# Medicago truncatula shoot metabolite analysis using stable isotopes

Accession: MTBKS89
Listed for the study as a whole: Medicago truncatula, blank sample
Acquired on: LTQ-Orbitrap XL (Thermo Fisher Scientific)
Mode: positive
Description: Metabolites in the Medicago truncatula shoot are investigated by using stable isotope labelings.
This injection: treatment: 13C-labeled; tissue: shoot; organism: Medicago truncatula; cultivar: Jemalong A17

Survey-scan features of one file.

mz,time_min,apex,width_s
176.011,7.11,4.0e5,7
160.037,7.11,3.1e5,8
177.014,7.11,3.1e5,7
342.189,7.11,2.6e5,10
161.040,7.11,2.4e5,7
420.178,7.11,2.3e5,5
298.088,7.11,2.0e5,5
297.085,7.11,1.7e5,5
110.060,7.11,1.7e5,8
314.062,7.11,1.5e5,5
340.182,7.11,1.5e5,10
125.986,7.11,1.4e5,17
287.143,7.11,1.2e5,5
111.064,7.11,1.2e5,8
230.097,7.15,2.5e5,18
229.094,7.15,2.0e5,18
251.056,7.15,1.5e5,15
247.104,7.17,6.0e5,19
253.063,7.17,5.2e5,16
252.059,7.17,4.2e5,16
345.098,7.17,2.9e5,6
246.101,7.17,2.8e5,21
340.081,7.17,2.5e5,6
248.117,7.17,1.2e5,6
340.173,7.20,5.2e5,12
339.170,7.20,5.0e5,12
249.111,7.20,3.5e5,4
213.070,7.20,3.5e5,7
338.167,7.20,3.1e5,12
330.140,7.20,1.9e5,10
212.067,7.20,1.9e5,8
337.163,7.20,1.6e5,12
239.083,7.22,6.5e5,6
308.164,7.22,6.1e5,7
240.087,7.22,5.8e5,6
235.131,7.22,5.4e5,6
179.121,7.22,5.3e5,6
324.187,7.22,5.2e5,6
255.057,7.22,4.9e5,6
238.080,7.22,4.4e5,6
307.161,7.22,4.4e5,6
310.171,7.22,4.4e5,6
341.177,7.22,4.3e5,12
331.150,7.22,4.3e5,7
327.197,7.22,4.1e5,7
256.061,7.22,4.0e5,6
178.118,7.22,3.9e5,6
233.125,7.22,3.7e5,6
153.085,7.22,3.2e5,6
330.146,7.22,3.1e5,7
346.120,7.22,3.1e5,6
227.069,7.22,3.0e5,6
246.137,7.22,2.9e5,6
152.082,7.22,2.8e5,6
323.184,7.22,2.7e5,4
254.054,7.22,2.6e5,6
347.123,7.22,2.6e5,7
350.176,7.22,2.5e5,6
197.084,7.22,2.5e5,6
244.058,7.22,2.5e5,6
230.079,7.22,2.5e5,6
231.083,7.22,2.4e5,6
211.110,7.22,2.2e5,8
269.073,7.22,2.2e5,6
245.062,7.22,2.1e5,6
345.117,7.22,2.1e5,6
265.131,7.22,2.1e5,6
235.093,7.22,2.0e5,6
332.153,7.22,1.9e5,6
217.102,7.22,1.8e5,6
349.172,7.22,1.8e5,6
336.160,7.22,1.8e5,11
329.143,7.22,1.8e5,6
196.081,7.22,1.8e5,6
252.096,7.22,1.7e5,6
101.060,7.22,1.7e5,8
226.066,7.22,1.7e5,6
237.077,7.22,1.7e5,7
306.157,7.22,1.6e5,6
233.063,7.22,1.6e5,6
243.055,7.22,1.5e5,6
134.072,7.22,1.5e5,4
135.075,7.22,1.4e5,6
228.108,7.22,1.3e5,8
139.088,7.22,1.3e5,10
262.159,7.22,1.3e5,4
229.076,7.22,1.2e5,6
247.140,7.24,6.4e5,6
357.101,7.24,6.4e5,8
309.168,7.24,6.2e5,6
142.098,7.24,6.2e5,6
168.077,7.24,6.1e5,7
141.094,7.24,5.8e5,6
307.152,7.24,5.7e5,4
261.099,7.24,5.7e5,6
230.114,7.24,5.6e5,6
202.082,7.24,5.3e5,6
282.101,7.24,5.1e5,4
151.070,7.24,5.1e5,8
290.207,7.24,4.9e5,6
